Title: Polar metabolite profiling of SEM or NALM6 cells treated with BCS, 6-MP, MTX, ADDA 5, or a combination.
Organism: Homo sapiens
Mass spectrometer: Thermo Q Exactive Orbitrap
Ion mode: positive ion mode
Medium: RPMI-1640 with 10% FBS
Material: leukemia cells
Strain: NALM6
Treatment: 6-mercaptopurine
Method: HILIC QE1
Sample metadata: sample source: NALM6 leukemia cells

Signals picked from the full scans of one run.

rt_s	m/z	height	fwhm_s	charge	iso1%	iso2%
312	189.113	8.5e4	14	-	-	-
312	136.075	7.5e4	11	-	-	-
312	796.617	7.2e4	16	-	-	-
312	420.318	7.1e4	21	-	-	-
314	565.998	6.4e5	8	-	-	-
314	581.009	5.1e5	8	-	-	-
314	382.999	4.9e5	6	-	-	-
314	348.994	3.8e5	10	-	-	-
314	777.986	3.8e5	10	-	-	-
314	319.020	2.4e5	16	-	-	-
314	382.015	1.9e5	10	-	-	-
314	377.984	1.6e5	22	-	-	-
314	246.097	1.5e5	21	-	-	-
314	139.058	1.2e5	22	-	-	-
314	124.106	9.2e4	14	-	-	-
314	181.990	7.4e4	10	-	-	-
316	113.023	1.8e5	29	-	-	-
316	154.097	1.5e5	30	-	-	-
316	71.060	1.3e5	46	-	-	-
316	203.138	1.2e5	24	-	-	-
316	815.932	1.0e5	19	-	-	-
316	746.567	9.4e4	16	-	-	-
316	172.141	9.3e4	29	-	-	-
317	137.082	7.3e5	58	-	-	-
317	149.082	6.7e5	24	-	-	-
317	140.081	6.1e5	82	-	-	-
317	176.091	5.8e5	26	-	-	-
317	166.108	5.7e5	78	-	-	-
317	319.065	5.3e5	32	1	17	-
317	237.195	3.4e5	56	-	-	-
317	120.055	2.1e5	69	-	-	-
317	136.050	1.8e5	46	-	-	-
317	124.069	1.7e5	57	-	-	-
317	98.074	1.6e5	14	-	-	-
317	96.055	1.6e5	45	-	-	-
317	158.117	1.5e5	34	-	-	-
317	220.119	1.4e5	70	-	-	-
317	292.113	1.4e5	16	-	-	-
317	231.108	1.3e5	11	-	-	-
317	375.102	1.1e5	32	-	-	-
317	202.180	9.6e4	22	-	-	-
317	169.097	8.3e4	27	-	-	-
317	244.087	6.9e4	13	-	-	-
319	836.914	4.6e5	16	-	-	-
319	99.068	2.4e5	29	-	-	-
319	438.123	2.0e5	21	-	-	-
319	548.227	1.1e5	34	-	-	-
319	703.572	9.7e4	18	-	-	-
319	214.082	9.0e4	32	-	-	-
319	759.570	8.9e4	13	-	-	-
319	811.601	8.7e4	18	-	-	-
319	138.091	8.6e4	14	-	-	-
319	393.290	7.7e4	13	-	-	-
319	245.113	7.0e4	8	-	-	-
320	380.090	7.4e5	22	1	24	-
320	228.232	1.1e5	70	-	-	-
320	525.280	8.7e4	21	-	-	-
320	274.091	8.2e4	35	-	-	-
322	125.093	2.3e5	11	-	-	-
322	135.080	1.7e5	96	-	-	-
322	237.163	1.1e5	13	-	-	-
322	234.076	8.1e4	30	-	-	-
322	230.113	7.0e4	18	-	-	-
324	98.067	1.3e5	26	-	-	-
324	188.091	7.2e4	10	-	-	-
325	225.086	4.5e5	27	-	-	-
325	72.044	1.9e5	53	-	-	-
325	167.154	9.2e4	13	-	-	-
325	150.026	8.9e4	26	-	-	-
325	282.132	6.2e4	13	-	-	-
327	581.009	4.8e5	11	-	-	-
327	379.005	2.2e5	14	-	-	-
327	760.959	1.8e5	11	-	-	-
327	287.123	1.3e5	31	-	-	-
327	398.976	1.3e5	11	-	-	-
328	130.159	4.7e5	24	-	-	-
328	376.005	1.0e5	11	-	-	-
330	189.087	3.3e5	26	-	-	-
330	410.101	1.6e5	21	-	-	-
332	581.991	1.3e5	10	-	-	-
332	762.974	1.2e5	11	-	-	-
332	129.102	1.1e5	22	-	-	-
332	98.075	1.0e5	18	-	-	-
332	563.981	8.9e4	13	-	-	-
333	367.005	7.3e5	11	-	-	-
333	612.999	6.9e5	11	1	25	-
333	336.022	6.4e5	14	-	-	-
333	184.006	6.1e5	6	-	-	-
333	304.050	4.9e5	14	-	-	-
333	202.016	3.2e5	8	-	-	-
333	382.999	3.1e5	13	-	-	-
333	73.076	2.7e5	8	-	-	-
333	777.986	2.3e5	13	-	-	-
333	97.076	1.6e5	27	-	-	-
333	184.072	1.5e5	14	-	-	-
333	763.971	1.1e5	10	-	-	-
333	191.066	1.1e5	37	-	-	-
333	138.076	9.9e4	21	-	-	-
333	399.102	9.4e4	21	-	-	-
335	156.011	6.5e5	10	-	-	-
335	124.123	6.2e5	11	-	-	-
335	192.050	2.5e5	21	-	-	-
335	210.060	1.8e5	14	-	-	-
335	134.117	1.7e5	21	-	-	-
335	179.063	1.5e5	232	-	-	-
335	117.066	1.4e5	19	-	-	-
335	240.050	1.4e5	18	-	-	-
335	258.060	1.3e5	18	-	-	-
335	205.191	1.2e5	39	-	-	-
335	226.070	1.2e5	14	-	-	-
335	166.086	1.0e5	19	-	-	-
335	246.080	9.2e4	29	-	-	-
335	130.086	8.9e4	16	-	-	-
335	213.123	8.2e4	16	-	-	-
335	304.102	8.1e4	19	-	-	-
336	220.081	7.5e5	64	-	-	-
336	217.045	6.1e5	8	-	-	-
336	410.073	5.0e5	10	-	-	-
336	152.056	4.7e5	14	-	-	-
336	160.133	4.5e5	21	-	-	-
336	384.076	1.5e5	8	-	-	-
336	218.065	1.5e5	13	-	-	-
336	152.081	1.5e5	34	-	-	-
336	388.048	1.3e5	16	-	-	-
336	333.128	1.3e5	18	-	-	-
336	233.113	1.1e5	14	-	-	-
336	228.097	1.0e5	14	-	-	-
336	341.097	9.9e4	35	-	-	-
336	147.091	9.8e4	35	-	-	-
336	177.087	9.7e4	10	-	-	-
336	128.070	8.4e4	14	-	-	-
338	256.056	6.3e5	8	-	-	-
338	428.083	3.1e5	13	-	-	-
338	444.043	2.9e5	8	-	-	-
338	146.044	2.1e5	16	-	-	-
338	233.040	2.0e5	8	-	-	-
338	276.107	1.7e5	18	-	-	-
338	170.092	1.5e5	14	-	-	-
338	142.061	1.4e5	13	-	-	-
338	274.066	1.3e5	8	-	-	-
338	139.086	1.2e5	24	-	-	-
338	461.206	1.1e5	24	-	-	-
338	170.044	9.1e4	14	-	-	-
338	215.054	8.4e4	16	-	-	-
340	288.090	9.9e4	11	-	-	-
340	197.122	8.9e4	56	-	-	-
341	183.193	1.6e5	40	-	-	-
341	369.092	9.9e4	10	-	-	-
341	185.164	9.0e4	14	-	-	-
341	303.118	8.1e4	26	-	-	-
341	194.044	6.5e4	11	-	-	-
343	260.076	3.7e5	14	-	-	-
343	194.117	1.1e5	29	-	-	-
343	332.097	5.9e4	10	-	-	-
343	201.050	5.6e4	8	-	-	-
344	300.068	6.1e5	14	1	10	-
344	77.091	5.1e5	22	-	-	-
344	72.081	3.0e5	21	-	-	-
344	182.044	2.7e5	22	-	-	-
344	339.129	1.1e5	35	-	-	-
346	336.139	2.1e5	19	-	-	-
346	150.102	1.3e5	67	-	-	-
346	804.939	1.0e5	13	-	-	-
346	762.590	8.6e4	11	-	-	-
346	303.081	8.6e4	13	-	-	-
346	172.141	8.4e4	13	-	-	-
348	241.154	6.9e5	21	1	11	-
348	124.051	6.5e5	11	-	-	-
348	397.144	3.9e5	13	-	-	-
348	179.125	1.7e5	34	-	-	-
348	174.127	1.4e5	176	-	-	-
348	137.094	1.4e5	22	-	-	-
348	167.154	1.1e5	24	-	-	-
348	133.079	1.0e5	6	-	-	-
348	393.290	9.0e4	14	-	-	-
349	124.098	5.5e5	8	-	-	-
351	334.112	1.4e5	37	-	-	-
351	134.081	1.3e5	19	-	-	-
351	305.141	9.8e4	24	-	-	-
351	239.113	9.3e4	18	-	-	-
351	96.055	6.6e4	10	-	-	-
352	184.006	7.1e5	6	-	-	-
352	209.037	4.0e5	10	-	-	-
352	304.050	4.0e5	11	-	-	-
352	208.053	3.9e5	13	-	-	-
352	347.071	3.4e5	11	-	-	-
352	336.022	3.0e5	11	-	-	-
352	565.998	2.9e5	11	-	-	-
352	581.008	2.8e5	13	-	-	-
352	364.989	2.8e5	11	-	-	-
352	202.016	2.7e5	13	-	-	-
352	540.037	2.6e5	10	-	-	-
352	123.013	2.3e5	10	-	-	-
352	532.010	2.1e5	10	-	-	-
352	319.076	2.0e5	13	-	-	-
352	183.022	2.0e5	11	-	-	-
352	171.026	1.9e5	10	-	-	-
352	183.061	1.6e5	18	-	-	-
352	382.015	1.5e5	13	-	-	-
352	323.015	1.4e5	8	-	-	-
352	376.005	1.4e5	10	-	-	-
352	123.936	1.4e5	21	-	-	-
352	531.992	1.3e5	8	-	-	-
352	109.063	1.1e5	10	-	-	-
352	331.076	9.8e4	13	-	-	-
352	173.164	9.8e4	6	-	-	-
352	321.053	9.7e4	11	-	-	-
354	116.074	1.9e5	14	-	-	-
354	213.159	8.2e4	29	-	-	-
356	518.256	6.1e5	24	1	32	-
356	200.183	1.2e5	66	-	-	-
356	206.077	1.1e5	26	-	-	-
356	288.118	7.8e4	11	-	-	-
357	70.065	6.7e5	26	-	-	-
357	124.099	6.6e5	8	-	-	-
357	82.052	5.8e5	6	-	-	-
357	393.149	4.3e5	14	-	-	-
357	169.977	2.8e5	11	-	-	-
357	438.220	2.6e5	71	-	-	-
357	386.162	2.5e5	8	-	-	-
357	122.006	2.5e5	11	-	-	-
357	240.108	2.3e5	27	-	-	-
357	370.167	2.2e5	13	-	-	-
357	205.191	1.5e5	10	-	-	-
357	410.373	1.5e5	72	-	-	-
357	155.974	1.4e5	10	-	-	-
359	197.000	6.4e5	18	-	-	-
359	165.051	6.4e5	21	-	-	-
359	181.028	5.2e5	22	-	-	-
359	721.505	4.2e5	29	-	-	-
359	435.219	4.1e5	67	1	37	-
359	85.028	3.6e5	24	-	-	-
359	199.001	2.6e5	19	-	-	-
359	295.053	2.4e5	10	-	-	-
359	140.002	1.7e5	11	-	-	-
359	503.229	1.7e5	11	-	-	-
359	222.054	1.6e5	19	-	-	-
359	196.004	1.4e5	10	-	-	-
359	242.124	1.4e5	16	-	-	-
359	219.056	1.4e5	6	-	-	-
359	136.112	1.2e5	10	-	-	-
359	176.139	1.2e5	14	-	-	-
361	120.062	2.8e5	16	-	-	-
361	229.154	2.4e5	26	-	-	-
361	121.081	2.0e5	21	-	-	-
361	383.101	1.6e5	14	-	-	-
361	409.085	1.4e5	14	-	-	-
361	320.078	1.3e5	16	-	-	-
361	352.320	9.0e4	22	-	-	-
362	298.053	4.6e5	16	-	-	-
362	116.075	2.5e5	29	-	-	-
362	118.074	1.7e5	21	-	-	-
364	271.092	7.5e5	16	-	-	-
364	361.123	7.2e5	14	-	-	-
364	377.118	6.8e5	16	-	-	-
364	452.075	6.4e5	13	-	-	-
364	380.090	5.6e5	8	-	-	-
364	199.071	5.3e5	16	-	-	-
364	124.063	5.3e5	13	-	-	-
364	403.079	4.9e5	14	-	-	-
364	347.108	4.8e5	14	-	-	-
364	386.119	4.5e5	10	-	-	-
364	286.103	4.4e5	16	-	-	-
364	109.039	4.0e5	14	-	-	-
364	156.065	3.5e5	39	-	-	-
364	315.118	3.5e5	18	-	-	-
364	344.108	3.5e5	14	-	-	-
364	228.050	3.3e5	16	-	-	-
364	424.080	3.3e5	11	-	-	-
364	340.113	3.1e5	16	-	-	-
364	167.038	2.8e5	19	-	-	-
364	242.113	2.8e5	16	-	-	-
364	120.069	2.8e5	21	-	-	-
364	375.103	2.5e5	34	-	-	-
364	261.144	2.1e5	8	-	-	-
364	561.073	2.0e5	11	-	-	-
364	228.097	1.9e5	14	-	-	-
364	396.085	1.9e5	14	-	-	-
364	316.113	1.7e5	16	-	-	-
364	120.059	1.7e5	16	-	-	-
364	468.124	1.6e5	8	-	-	-
364	157.097	1.6e5	29	-	-	-
364	172.024	1.5e5	18	-	-	-
364	416.129	1.4e5	16	-	-	-
364	285.107	1.3e5	16	-	-	-
365	204.086	7.2e5	56	-	-	-
365	379.047	6.6e5	18	-	-	-
365	289.102	6.3e5	19	-	-	-
365	306.081	6.3e5	18	-	-	-
365	168.084	4.3e5	22	-	-	-
365	391.134	3.6e5	13	-	-	-
365	438.124	1.8e5	8	-	-	-
365	474.062	1.8e5	10	-	-	-
365	269.112	1.4e5	19	-	-	-
365	401.118	1.1e5	14	-	-	-
365	427.097	1.1e5	13	-	-	-
367	137.082	5.3e5	21	-	-	-
367	316.065	4.0e5	16	-	-	-
367	371.108	3.0e5	19	-	-	-
367	329.097	2.9e5	19	-	-	-
367	328.077	2.8e5	19	-	-	-
367	385.087	2.3e5	19	-	-	-
367	325.064	2.3e5	11	-	-	-
367	124.111	2.0e5	22	-	-	-
367	75.075	1.8e5	24	-	-	-
367	146.081	1.6e5	19	-	-	-
367	378.102	1.4e5	19	-	-	-
367	397.087	1.3e5	8	-	-	-
367	227.102	1.2e5	21	-	-	-
367	360.139	1.1e5	8	-	-	-
369	219.097	6.9e5	18	-	-	-
369	538.003	6.8e5	18	-	-	-
369	378.139	5.0e5	13	-	-	-
369	319.065	3.7e5	19	-	-	-
369	395.129	2.8e5	16	-	-	-
369	419.129	2.5e5	22	-	-	-
369	228.061	2.5e5	16	-	-	-
369	121.062	2.3e5	26	-	-	-
369	113.034	2.1e5	22	-	-	-
369	404.129	2.1e5	30	-	-	-
369	389.118	1.9e5	38	-	-	-
369	297.107	1.5e5	13	-	-	-
369	314.097	1.5e5	13	-	-	-
369	279.058	1.2e5	8	-	-	-
369	147.076	1.2e5	19	-	-	-
370	127.050	6.8e5	21	-	-	-
370	382.134	5.0e5	18	-	-	-
370	317.097	2.9e5	18	-	-	-
370	640.034	1.8e5	11	-	-	-
370	118.050	1.6e5	34	-	-	-
370	431.075	1.5e5	13	-	-	-
370	294.115	1.4e5	77	-	-	-
370	605.062	1.4e5	11	-	-	-
372	101.071	7.0e5	13	-	-	-
372	258.060	6.0e5	32	-	-	-
372	156.011	5.4e5	13	-	-	-
372	415.097	4.3e5	26	-	-	-
372	169.060	4.0e5	35	-	-	-
372	209.037	3.5e5	11	-	-	-
372	126.066	2.9e5	53	-	-	-
372	403.098	2.9e5	30	-	-	-
372	690.014	2.8e5	16	-	-	-
372	258.097	2.8e5	27	-	-	-
372	433.107	2.7e5	40	-	-	-
372	95.060	2.6e5	29	-	-	-
372	84.055	2.5e5	37	-	-	-
372	356.108	2.2e5	42	-	-	-
372	200.055	2.0e5	26	-	-	-
372	197.055	1.8e5	19	-	-	-
372	143.045	1.7e5	11	-	-	-
372	182.092	1.6e5	11	-	-	-
372	342.129	1.6e5	19	-	-	-
372	154.061	1.5e5	10	-	-	-
372	369.092	1.4e5	19	-	-	-
372	332.097	1.4e5	11	-	-	-
372	154.990	1.3e5	19	-	-	-
372	169.097	1.3e5	39	-	-	-
373	215.054	7.0e5	22	-	-	-
373	211.071	6.3e5	18	-	-	-
373	161.082	5.9e5	13	-	-	-
373	137.082	5.9e5	24	-	-	-
373	123.044	4.8e5	16	-	-	-
373	197.103	4.7e5	11	-	-	-
373	296.097	3.7e5	42	-	-	-
373	290.086	3.3e5	61	-	-	-
373	302.097	2.9e5	21	-	-	-
373	393.038	2.9e5	21	-	-	-
373	357.092	2.7e5	21	-	-	-
373	362.107	2.5e5	16	-	-	-
373	257.089	2.3e5	19	-	-	-
373	379.106	2.2e5	37	-	-	-
373	445.107	2.2e5	16	-	-	-
373	319.113	2.2e5	37	-	-	-
373	405.113	2.1e5	53	-	-	-
373	193.090	2.1e5	34	-	-	-
373	161.092	2.1e5	66	-	-	-
373	142.095	2.1e5	14	-	-	-
373	318.118	1.8e5	30	-	-	-
373	218.065	1.7e5	82	-	-	-
373	279.070	1.6e5	19	-	-	-
373	317.047	1.6e5	22	-	-	-
373	128.070	1.6e5	18	-	-	-
373	297.069	1.5e5	18	-	-	-
373	185.044	1.4e5	21	-	-	-
373	231.061	1.3e5	19	-	-	-
373	158.081	1.3e5	14	-	-	-
373	424.108	1.2e5	18	-	-	-
373	203.061	1.1e5	21	-	-	-
375	124.095	6.5e5	19	-	-	-
375	124.075	6.0e5	10	-	-	-
375	139.073	4.8e5	18	-	-	-
375	195.135	4.6e5	59	-	-	-
375	119.049	3.1e5	18	-	-	-
375	163.097	3.1e5	10	-	-	-
375	219.135	2.0e5	32	-	-	-
375	194.092	1.8e5	37	-	-	-
375	220.119	1.4e5	11	-	-	-
377	82.052	7.4e5	11	-	-	-
377	188.101	7.1e5	18	-	-	-
377	416.083	7.1e5	26	-	-	-
